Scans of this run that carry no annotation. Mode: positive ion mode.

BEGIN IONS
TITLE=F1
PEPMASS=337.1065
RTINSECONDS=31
115.0370 8
130.0477 8
134.0283 8
135.0051 9
189.0365 10
220.0424 14
221.1892 9
232.8477 7
240.8851 8
240.9749 7
243.0150 9
253.0083 9
261.0556 5
289.9148 6
290.9626 7
312.9157 8
313.8857 6
319.1094 7
320.0436 8
333.0777 9
335.0035 12
337.1039 100
END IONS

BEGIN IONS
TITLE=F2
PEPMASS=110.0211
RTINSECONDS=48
87.0044 42
88.0061 13
93.0124 15
96.0124 100
97.0094 16
98.0159 14
99.0114 11
100.0318 9
105.0140 11
END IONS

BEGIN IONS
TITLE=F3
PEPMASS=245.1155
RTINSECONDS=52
131.0494 4
166.9666 5
187.0408 8
188.0427 7
189.0590 18
202.9758 11
203.0311 6
213.0518 3
222.9674 5
227.0872 4
229.0501 6
229.0869 20
230.0893 5
245.1171 100
END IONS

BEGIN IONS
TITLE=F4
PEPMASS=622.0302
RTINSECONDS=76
148.0486 7
171.9538 5
208.8582 5
210.9163 6
244.9285 10
246.9329 6
263.0263 5
269.9424 6
274.9335 6
297.0156 5
308.0215 5
330.0170 6
351.9589 5
352.0452 5
372.9755 5
373.9625 11
393.9693 8
425.0438 6
455.9844 10
462.8795 5
546.0023 6
622.0306 100
END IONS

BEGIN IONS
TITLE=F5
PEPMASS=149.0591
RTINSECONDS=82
120.0502 5
126.0267 11
130.0098 11
132.1016 12
149.0603 100
END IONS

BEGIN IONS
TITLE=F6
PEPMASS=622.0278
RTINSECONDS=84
147.0379 5
147.0503 7
227.9302 6
239.0245 6
254.9250 6
260.0818 6
261.1075 8
316.9853 5
319.0129 6
331.0885 5
331.9580 15
333.9507 13
346.0397 10
365.1413 6
393.9836 7
399.0887 6
406.9386 8
540.0089 10
564.8787 5
605.1490 6
607.2340 6
622.0286 100
END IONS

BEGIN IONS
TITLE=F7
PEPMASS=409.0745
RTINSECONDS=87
119.0346 4
136.0697 5
141.0921 4
145.0272 16
147.0446 4
158.9963 4
162.0613 7
163.0314 5
177.0544 42
183.9635 4
199.0345 12
215.0149 3
221.1053 5
232.0580 5
232.9385 3
233.0336 12
241.9983 4
274.0119 6
279.0091 6
336.1824 5
385.0160 4
409.0704 100
END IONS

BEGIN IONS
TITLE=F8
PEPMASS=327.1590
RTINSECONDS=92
147.0569 11
165.0682 9
167.0823 5
177.0564 9
183.0891 10
186.0509 6
199.0339 6
229.0480 7
231.0909 7
239.0706 25
243.0687 7
253.0837 8
255.0667 8
259.0983 15
267.2665 6
271.1003 34
285.1108 16
286.0936 8
286.1089 10
297.1122 15
303.0536 5
327.1567 100
END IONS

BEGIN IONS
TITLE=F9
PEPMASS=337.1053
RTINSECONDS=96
97.0289 3
145.0273 7
161.0019 4
163.1490 4
169.0078 3
172.1365 8
215.0112 5
216.0289 4
222.1061 4
225.9724 4
232.0374 4
249.0538 4
266.9671 5
288.9931 7
289.0874 4
289.6935 4
291.0301 8
319.0339 9
337.1032 100
END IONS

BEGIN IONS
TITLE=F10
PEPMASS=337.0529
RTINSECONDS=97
105.0328 2
106.0349 1
137.0636 2
145.0189 1
150.0293 1
151.0934 1
169.0121 1
177.0514 1
187.0247 1
198.0121 1
215.0202 5
225.8177 1
246.0574 1
276.9953 1
281.0365 1
283.0695 1
297.1127 1
310.0399 1
319.2756 1
335.0958 1
335.1353 1
337.0536 100
END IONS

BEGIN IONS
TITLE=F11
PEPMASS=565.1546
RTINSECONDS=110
85.0300 16
207.0641 12
220.2331 11
256.0724 9
283.0606 44
284.0722 22
291.0386 31
295.0588 14
313.0722 100
314.0767 35
315.0645 18
337.0702 34
337.1024 76
367.0901 15
379.0798 14
396.7661 11
397.0904 32
415.1043 44
416.1142 13
433.1120 86
434.1133 10
565.1485 82
END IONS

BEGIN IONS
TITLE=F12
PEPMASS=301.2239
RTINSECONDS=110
98.9777 8
116.1092 7
141.0910 6
158.1264 12
159.1335 12
164.9616 6
173.0022 8
175.0413 10
185.1297 4
203.1463 12
213.0432 9
213.1587 7
231.0947 5
235.0150 7
237.0083 7
254.9078 5
259.0888 6
280.9730 9
283.1749 4
301.2231 100
END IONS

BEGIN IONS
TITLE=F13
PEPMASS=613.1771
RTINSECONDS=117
151.0399 99
165.0174 12
177.0169 13
193.0444 13
195.0240 13
207.0332 12
219.0272 19
235.0606 15
249.0365 11
288.0886 14
297.0627 17
343.0822 31
361.0896 16
362.0981 11
427.1011 12
463.0463 15
463.1217 100
464.1287 26
481.1391 48
482.1479 11
595.1524 13
611.1590 13
END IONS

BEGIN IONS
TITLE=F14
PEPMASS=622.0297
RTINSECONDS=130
115.0283 6
145.0278 6
204.9745 6
247.9361 10
289.9347 6
303.0566 10
309.2063 7
313.0679 19
342.0691 6
343.0832 10
351.0868 11
367.0746 13
375.0602 7
379.0848 6
382.1339 7
385.0186 8
434.8971 6
475.9867 7
507.0782 7
540.0085 8
595.7794 7
622.0284 100
END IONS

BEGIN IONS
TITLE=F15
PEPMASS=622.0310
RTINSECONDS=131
227.9304 7
243.9105 11
243.9427 9
254.9238 10
263.9514 7
272.9980 8
289.9443 12
303.0580 9
332.7451 6
353.9267 7
393.9711 16
421.0402 8
455.9933 9
463.1293 15
469.0582 6
472.0379 6
475.9959 10
487.1284 10
493.9915 6
517.4524 7
613.2888 6
622.0272 100
END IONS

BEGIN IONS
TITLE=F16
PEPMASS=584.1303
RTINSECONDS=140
207.0639 9
283.0604 15
313.0697 24
337.1021 9
347.0534 8
361.0676 8
369.0258 10
387.0389 30
401.0414 8
405.0465 21
406.0518 11
417.0537 11
433.1077 16
434.1153 16
437.0765 13
455.0987 38
458.9297 7
489.0721 21
525.1135 9
566.1669 8
581.1870 17
584.1302 100
END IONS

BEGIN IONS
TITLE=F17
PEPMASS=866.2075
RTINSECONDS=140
289.0630 13
313.0713 49
337.0757 15
351.0140 17
356.0984 14
366.0816 13
387.0383 42
388.0350 18
397.0964 14
405.0416 34
415.1095 25
416.1114 15
424.0431 14
433.1183 49
434.1129 19
489.0637 14
565.0756 13
565.1549 100
566.1472 41
567.0678 13
603.1138 21
795.1222 16
END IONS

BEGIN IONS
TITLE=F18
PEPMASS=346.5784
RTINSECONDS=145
85.0666 9
103.0369 16
116.9622 10
122.9503 7
127.0416 16
162.9686 12
183.0303 10
185.0108 8
200.9803 7
221.0751 10
234.9774 9
234.9960 12
241.0536 9
243.1778 40
250.9993 9
286.0445 7
287.0524 100
288.0543 41
288.1529 7
289.0020 13
304.9529 9
334.0532 12
END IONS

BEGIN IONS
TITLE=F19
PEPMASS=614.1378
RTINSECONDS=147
206.7916 5
287.0540 100
288.0383 5
288.0608 9
303.0547 10
303.0890 15
304.0574 6
309.0295 6
310.0556 6
331.1088 5
343.0120 11
345.0138 10
361.0258 16
362.0250 11
379.0305 23
380.0446 7
429.0539 5
449.1073 23
450.1081 10
529.6003 5
595.1722 8
614.1466 17
END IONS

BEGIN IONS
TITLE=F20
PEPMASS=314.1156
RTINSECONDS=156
92.9848 11
94.9795 10
95.0113 9
117.0686 10
127.0440 9
134.9942 13
149.0595 100
149.0953 10
175.9988 14
176.9954 8
177.0653 9
185.1332 11
192.0829 14
201.0885 13
207.0638 15
224.1178 10
234.0920 8
241.1606 9
247.0197 9
257.0949 11
294.1073 8
312.2556 13
END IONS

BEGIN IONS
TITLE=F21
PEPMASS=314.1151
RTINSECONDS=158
105.0348 24
135.0373 10
149.0598 100
150.0687 12
157.0192 10
161.0540 8
173.0987 7
220.0974 11
224.1240 7
226.9878 12
227.9729 9
251.0871 13
255.0576 11
256.0591 22
263.0406 8
267.1953 7
281.0748 12
289.0810 12
294.3056 9
298.1524 12
304.0313 10
311.0706 11
END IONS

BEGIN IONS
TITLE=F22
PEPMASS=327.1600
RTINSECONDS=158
134.0135 6
155.0859 6
177.0543 7
184.0554 6
203.0303 6
211.0762 12
221.0595 5
229.0891 5
230.2871 7
239.0694 16
241.0511 8
253.0845 9
255.0758 11
257.0809 5
257.1066 6
266.9816 7
271.0947 16
282.0947 8
285.1149 12
297.1154 19
311.1788 5
327.1613 100
END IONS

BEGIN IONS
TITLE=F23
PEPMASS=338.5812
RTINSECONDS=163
84.9637 7
87.0415 11
111.0466 6
145.0950 8
149.0132 6
163.1507 6
175.0385 6
179.0228 6
182.0212 4
185.0055 7
216.9858 4
234.9949 7
256.0503 7
271.0605 100
272.0639 27
273.1125 9
289.0055 5
301.9840 5
302.0432 5
303.0226 7
328.0731 13
337.0486 9
END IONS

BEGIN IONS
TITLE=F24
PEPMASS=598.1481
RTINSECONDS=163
129.0533 8
203.0263 8
219.0216 7
271.0013 6
271.0593 100
272.0653 13
293.0338 6
303.0831 8
308.9994 6
327.0204 11
331.0935 6
337.1026 17
345.0276 24
363.0354 14
364.0483 8
433.1125 27
444.0854 6
471.0625 8
579.1711 17
580.1699 6
581.1798 6
598.1492 13
END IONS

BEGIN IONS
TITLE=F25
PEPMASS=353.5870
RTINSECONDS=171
127.1120 17
159.0002 24
176.9830 12
189.0087 22
192.9127 14
194.0400 11
196.9750 10
201.0101 10
203.1018 12
234.9926 11
286.0492 21
288.9980 16
289.8964 13
301.0688 100
301.6857 12
301.9980 16
302.0750 16
305.1528 10
318.0128 13
324.0765 10
333.0781 11
342.0432 17
END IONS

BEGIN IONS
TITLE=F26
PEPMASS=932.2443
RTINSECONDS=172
163.0591 9
177.0565 9
207.0704 12
271.0837 18
287.0471 9
301.0754 100
302.0692 19
317.0665 67
318.0728 33
359.0717 12
375.0288 25
393.0503 36
451.1514 7
463.1277 69
464.1225 8
555.1078 8
609.1855 48
610.1865 11
657.2042 9
665.1349 21
666.1644 8
767.2152 14
END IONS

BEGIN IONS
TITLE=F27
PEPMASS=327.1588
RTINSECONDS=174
109.0290 6
165.0708 6
179.1372 6
185.0614 7
207.0654 6
211.0782 14
217.0545 12
226.9118 6
229.0525 13
231.0260 6
239.0761 13
243.0670 6
255.0699 9
256.0793 7
259.1006 11
271.0721 6
271.0982 30
285.1097 8
297.1088 18
298.1132 8
302.9723 6
327.1553 100
END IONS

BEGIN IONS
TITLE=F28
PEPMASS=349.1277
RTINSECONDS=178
127.0051 12
161.0975 7
166.0256 8
204.8770 7
204.9304 6
226.0441 9
245.1169 64
246.1234 23
250.9259 7
260.9768 7
283.1076 8
285.1103 7
292.0560 8
296.0208 10
308.0178 8
330.1255 7
332.0142 9
332.0441 12
349.1270 100
END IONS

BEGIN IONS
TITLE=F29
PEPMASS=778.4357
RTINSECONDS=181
90.9750 2
167.1153 2
169.0951 2
206.0225 3
237.1353 3
244.1083 2
306.1920 2
334.1921 3
335.1942 2
351.2161 4
441.1291 2
492.2772 4
503.3225 2
534.5501 2
565.3586 2
733.9103 2
735.4164 2
747.1854 2
750.4401 3
760.3593 2
761.3978 2
778.4379 100
END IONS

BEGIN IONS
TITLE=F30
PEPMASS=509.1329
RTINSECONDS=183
147.0453 35
147.1152 35
169.0836 26
177.0534 35
205.0527 27
207.0636 80
229.0877 27
229.1647 28
245.1155 24
261.1211 25
263.1396 27
321.1900 25
355.0871 25
369.1274 23
377.1992 46
395.0669 32
427.2161 47
428.2250 27
431.2061 29
455.2051 27
473.2169 100
509.1345 89
END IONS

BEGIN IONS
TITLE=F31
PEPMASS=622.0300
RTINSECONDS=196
117.0724 7
162.0905 6
185.9514 7
197.0908 5
207.0427 5
207.0689 9
213.0771 5
219.0499 6
223.0178 5
256.9322 7
269.9364 8
274.9018 7
290.1090 8
317.0612 6
349.0608 6
410.7646 7
450.4630 7
477.9887 6
530.7972 9
540.0032 13
544.0493 6
622.0310 100
END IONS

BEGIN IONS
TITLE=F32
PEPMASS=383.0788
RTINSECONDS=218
105.0339 100
117.0908 9
166.9347 9
168.9492 7
215.0161 7
215.0724 9
243.0979 8
251.1930 8
257.0775 10
266.8988 8
277.1060 7
279.9318 8
312.8919 14
313.1402 17
314.1611 9
314.8729 7
318.8793 7
337.0658 9
367.2727 15
370.8889 11
379.0710 10
383.0769 28
END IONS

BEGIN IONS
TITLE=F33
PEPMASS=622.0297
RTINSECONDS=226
145.0437 6
147.0783 5
189.9500 6
210.9623 7
212.9112 5
228.9142 9
245.9532 8
289.9398 9
311.9465 7
365.1423 15
373.0743 6
398.7914 6
426.2164 6
475.9929 7
477.9885 11
484.7924 5
540.0054 11
540.9929 5
576.9962 7
593.6979 8
619.1900 6
622.0353 100
END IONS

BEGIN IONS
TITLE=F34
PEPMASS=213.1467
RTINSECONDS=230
84.9405 6
84.9590 16
120.9790 5
125.9869 5
126.9897 5
162.9793 3
172.9552 4
179.0896 7
183.0188 8
187.0424 7
189.0455 5
194.0326 7
195.0633 7
195.1267 7
205.0744 7
213.1451 100
END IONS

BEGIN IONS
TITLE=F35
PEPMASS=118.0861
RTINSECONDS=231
94.9456 11
118.0857 100
END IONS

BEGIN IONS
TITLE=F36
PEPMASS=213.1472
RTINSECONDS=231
83.0845 8
84.9581 12
143.9916 5
150.0627 6
157.0683 10
195.1205 7
195.1821 13
213.1453 100
END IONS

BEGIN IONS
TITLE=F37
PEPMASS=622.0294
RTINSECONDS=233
191.9593 5
209.0164 5
226.9103 5
256.9425 7
269.2270 6
330.9016 5
332.9427 5
349.9684 9
351.9521 10
357.2525 6
368.9772 5
384.1418 5
403.9994 6
404.9720 6
413.9827 7
430.8457 5
432.1110 5
477.0195 5
517.0127 5
558.0232 6
572.2516 6
622.0258 100
END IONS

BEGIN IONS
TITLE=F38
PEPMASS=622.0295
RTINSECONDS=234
125.9911 4
147.0802 6
204.9670 10
247.9359 9
250.9085 4
267.9423 6
274.9228 7
321.2425 5
341.0787 5
349.9393 5
365.1263 5
373.0853 5
380.1502 4
391.9783 5
397.9759 4
477.9821 6
519.2505 4
532.2966 5
540.0030 8
573.9768 5
574.5851 4
622.0261 100
END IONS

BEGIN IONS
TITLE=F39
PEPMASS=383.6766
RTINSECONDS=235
124.0768 6
130.0647 13
177.0995 6
205.0610 5
211.0728 6
242.0912 7
262.0869 6
277.1191 6
306.9387 5
314.1429 9
332.0916 6
341.1696 5
344.0683 7
360.6725 7
362.6907 8
369.6768 10
370.1623 6
375.1670 5
375.2444 12
375.6823 8
381.2161 5
383.6773 100
END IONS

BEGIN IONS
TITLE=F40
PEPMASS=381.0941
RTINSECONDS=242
82.0254 4
189.0557 5
202.0939 7
203.9159 4
211.1730 4
234.9513 4
257.0859 4
292.0729 3
294.9757 6
302.9417 3
313.1468 5
319.0382 3
333.0576 4
333.1574 5
349.0502 4
356.1048 3
366.0025 3
366.0795 18
371.0720 7
379.0735 4
381.0975 100
END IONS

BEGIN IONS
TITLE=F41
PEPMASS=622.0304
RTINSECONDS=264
125.9901 5
143.0911 7
176.9394 5
188.9570 4
207.0699 5
216.9230 8
229.9187 5
248.9207 5
252.9329 5
261.1469 7
269.9964 5
310.2051 5
349.9548 4
362.9730 6
365.1335 10
393.9720 4
406.7568 4
455.9854 5
466.5232 8
515.3061 4
539.9824 4
622.0294 100
END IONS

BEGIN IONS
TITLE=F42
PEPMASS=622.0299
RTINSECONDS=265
127.0404 6
135.1186 8
181.1203 6
227.9258 5
230.9172 6
243.9480 10
246.9161 6
265.0046 5
351.0261 10
357.2023 5
393.9679 8
413.9734 8
441.2578 6
446.2715 5
455.9832 8
491.1136 6
500.3002 5
540.0195 9
550.7651 5
564.2852 6
611.5430 6
622.0291 100
END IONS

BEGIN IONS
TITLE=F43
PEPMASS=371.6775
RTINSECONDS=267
135.1194 9
159.0548 7
178.0849 9
201.1105 6
206.0967 8
215.0670 10
234.9305 8
238.1021 8
269.1300 8
275.1066 8
290.1404 11
300.1086 8
310.9121 7
318.1357 9
327.1594 21
328.1261 9
336.1602 7
340.6614 8
341.1600 8
349.6685 19
363.6749 7
371.6759 100
END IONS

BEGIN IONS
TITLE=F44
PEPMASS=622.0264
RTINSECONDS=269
97.0308 5
125.9977 8
133.0273 7
203.9607 7
204.9764 5
207.0627 6
244.9211 5
245.9332 13
249.0429 7
256.9205 5
331.9528 11
351.2410 6
395.1055 9
468.0475 6
477.9929 5
515.8654 5
543.0831 7
561.1272 6
573.9592 7
584.2891 6
598.9247 6
622.0313 100
END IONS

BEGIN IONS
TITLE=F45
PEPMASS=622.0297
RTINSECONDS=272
181.0235 6
193.9758 6
211.1329 8
244.9062 7
246.9181 8
250.1833 7
251.1546 6
253.1749 7
270.9368 7
280.9555 7
299.2385 9
307.1875 6
349.9630 12
351.9373 7
366.1408 7
395.1079 42
413.1126 14
413.9695 13
475.9968 8
478.1308 8
540.0076 12
622.0314 100
END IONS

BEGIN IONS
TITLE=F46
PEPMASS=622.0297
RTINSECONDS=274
100.9580 8
101.0580 9
165.0391 6
169.0900 9
185.1552 7
190.9095 9
245.9374 7
309.9520 17
312.9813 8
331.9402 9
337.1111 6
381.0229 6
393.9765 6
429.1343 7
431.9958 7
457.9982 6
491.3043 8
526.8687 7
540.0075 8
546.9540 7
620.2020 7
622.0330 100
END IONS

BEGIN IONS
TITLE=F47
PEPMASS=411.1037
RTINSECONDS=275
90.9783 7
132.0851 6
140.9649 9
180.1361 10
188.1103 8
234.9871 7
235.0659 11
268.9435 6
279.1436 6
321.2187 8
347.0206 5
349.0674 19
352.2140 6
353.0060 11
357.2260 6
361.2799 5
363.0594 6
371.0441 7
380.8876 13
381.0544 21
382.0612 8
411.1019 100
END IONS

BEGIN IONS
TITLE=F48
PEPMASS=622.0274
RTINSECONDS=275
109.0230 6
138.0632 6
166.0055 6
212.9127 6
245.9438 9
266.8716 7
267.9367 6
269.1146 6
278.9998 6
287.9499 6
310.9217 7
313.2032 6
331.9510 11
338.1106 6
395.1099 6
474.7571 6
474.9994 6
477.9158 8
526.8879 6
557.9795 7
563.8870 6
622.0266 100
END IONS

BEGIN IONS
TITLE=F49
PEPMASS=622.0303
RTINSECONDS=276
109.0302 9
128.9541 12
163.0282 7
201.1725 8
268.7243 6
274.9223 8
337.1004 7
371.1618 6
393.9738 6
415.9662 9
424.8571 9
437.8088 7
455.9494 13
457.9895 11
459.0141 10
475.9994 20
477.9826 11
478.1509 6
539.9928 10
540.0252 7
544.7851 8
622.0315 100
END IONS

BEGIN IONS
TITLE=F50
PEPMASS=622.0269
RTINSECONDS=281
161.1336 7
207.0617 9
208.9689 6
234.9217 5
245.9359 7
247.9373 5
274.9383 6
290.9221 5
313.9447 5
331.9563 12
333.9394 5
342.9454 6
365.0414 6
365.1211 11
403.2480 6
419.0419 7
521.3151 7
539.8956 6
540.0087 18
578.9578 6
614.0407 5
622.0278 100
END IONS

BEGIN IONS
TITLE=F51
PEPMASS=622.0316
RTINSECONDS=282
169.0476 10
204.9798 6
271.9194 5
286.9495 6
337.8000 5
347.0882 5
354.9117 5
372.9735 5
374.9681 6
409.9906 5
447.2374 12
464.1785 5
475.9814 5
477.9756 5
510.9740 6
523.4075 7
524.8002 5
526.1996 5
552.0783 5
553.7973 6
557.9662 5
622.0253 100
END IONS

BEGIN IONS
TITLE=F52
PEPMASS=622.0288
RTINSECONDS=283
109.0212 7
169.1005 7
193.1159 6
197.0907 7
197.1326 7
200.1482 10
211.1339 6
220.9388 10
240.8711 7
270.0192 9
285.9515 7
291.9271 11
336.9441 6
363.1830 10
375.0504 7
413.9808 6
429.2548 9
455.2326 7
477.9714 6
540.0283 7
575.2720 8
622.0295 100
END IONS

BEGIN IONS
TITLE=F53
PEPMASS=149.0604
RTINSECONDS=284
97.0080 15
126.9968 19
128.0185 9
146.0288 13
149.0617 100
END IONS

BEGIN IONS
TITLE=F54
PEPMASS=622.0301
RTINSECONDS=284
97.1025 7
99.9874 7
132.9843 6
140.0658 6
183.9477 6
186.9663 8
204.9716 7
242.9326 6
288.0939 6
321.2487 7
339.1635 7
347.9685 6
350.8137 7
354.9365 12
365.0699 6
385.0882 6
431.9784 6
468.8445 6
475.9886 7
575.9767 6
577.0411 7
622.0305 100
END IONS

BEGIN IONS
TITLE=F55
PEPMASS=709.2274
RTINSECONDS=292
133.1017 5
157.1066 7
247.7901 6
292.2010 4
296.1782 5
337.1044 64
338.1089 16
339.1703 5
351.2458 9
352.2963 5
365.0530 7
367.0818 15
368.0926 4
371.0331 5
380.0749 6
380.1026 11
395.1121 100
396.1140 21
434.0914 5
495.2501 5
495.3022 6
513.2854 4
END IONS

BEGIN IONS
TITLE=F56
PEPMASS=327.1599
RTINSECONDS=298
80.0631 9
120.9925 7
130.0792 7
181.0608 7
183.0776 11
185.0525 10
211.0706 12
215.0327 8
225.0547 7
227.0634 15
236.9582 7
240.9602 8
241.0423 9
253.0849 10
257.1539 7
257.9072 8
271.0172 10
271.0936 18
271.1209 14
285.1159 12
297.1136 44
327.1618 100
END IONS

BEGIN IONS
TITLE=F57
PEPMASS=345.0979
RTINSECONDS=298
105.0347 10
121.1021 6
163.0751 22
222.9454 9
241.2186 6
258.0487 9
278.8672 9
284.0678 20
297.0978 9
301.0130 10
312.0599 29
313.0453 9
313.0768 6
315.0587 8
315.9149 6
320.0744 6
329.0608 15
329.0969 18
330.0728 28
331.0673 7
343.1118 36
345.1006 100
END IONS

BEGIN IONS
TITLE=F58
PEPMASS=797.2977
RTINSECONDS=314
395.0732 5
395.1680 100
396.0769 2
396.1707 14
397.1708 2
425.1230 17
426.1300 5
END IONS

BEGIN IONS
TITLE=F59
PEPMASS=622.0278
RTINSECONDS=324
178.9782 7
188.1460 9
226.9568 11
241.0857 7
245.9385 7
246.1512 8
270.8290 8
336.9635 8
354.9412 7
365.1123 10
391.9142 8
393.9731 11
399.2151 7
414.0520 9
414.9533 7
417.6519 7
444.8096 7
463.8294 9
517.1943 7
527.0272 7
532.9930 8
622.0218 100
END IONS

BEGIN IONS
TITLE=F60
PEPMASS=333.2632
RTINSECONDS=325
81.0677 7
105.0355 7
111.1152 5
121.0956 4
123.1130 12
135.1139 7
149.0075 6
149.0588 100
150.0440 8
150.0626 13
153.1263 5
155.1030 6
187.1294 5
199.1475 5
223.1680 9
239.0033 9
261.2167 6
279.2324 29
280.2537 10
297.2378 7
306.1157 4
331.2281 8
END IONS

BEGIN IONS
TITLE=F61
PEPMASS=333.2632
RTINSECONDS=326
87.0450 4
97.0637 3
105.0327 4
121.1024 5
131.0832 5
139.9062 5
149.0590 100
149.9989 4
150.0649 7
166.8694 4
187.1420 10
189.9946 3
217.1391 4
251.2275 5
262.1431 5
279.2329 34
280.2321 9
297.2448 4
298.2423 8
305.1287 4
309.2796 4
310.0553 3
END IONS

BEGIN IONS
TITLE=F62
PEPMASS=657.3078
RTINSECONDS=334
90.9762 3
126.0944 4
187.1032 6
227.0882 12
227.1260 3
245.1379 6
411.9066 4
413.1172 3
413.1794 14
414.1843 5
451.0393 4
453.2073 18
510.8159 4
521.2914 5
556.9915 4
563.7984 3
569.1554 4
570.9548 3
597.3311 4
619.3120 5
646.7333 3
657.3091 100
END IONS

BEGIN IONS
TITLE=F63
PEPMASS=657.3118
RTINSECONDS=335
82.0035 2
90.9818 3
187.1029 3
209.0797 2
226.9478 4
227.0848 5
228.0974 3
245.1358 3
260.0384 3
267.1208 5
324.1138 2
413.1707 19
414.1915 4
453.2098 14
454.2228 5
495.0058 3
588.8758 2
596.0950 2
612.8685 2
617.3093 2
619.3292 5
657.3067 100
END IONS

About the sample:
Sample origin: Citrus sinensis
Instrument: maXis 4G
Study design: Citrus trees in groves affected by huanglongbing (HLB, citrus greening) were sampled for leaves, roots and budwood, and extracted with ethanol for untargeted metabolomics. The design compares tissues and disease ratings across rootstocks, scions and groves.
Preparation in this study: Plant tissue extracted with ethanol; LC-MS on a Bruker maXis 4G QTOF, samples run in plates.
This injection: material: Leaf; hlb disease rating: 3; genotype: rootstock: Swingle; strain: Hamlin; health: Sick
Data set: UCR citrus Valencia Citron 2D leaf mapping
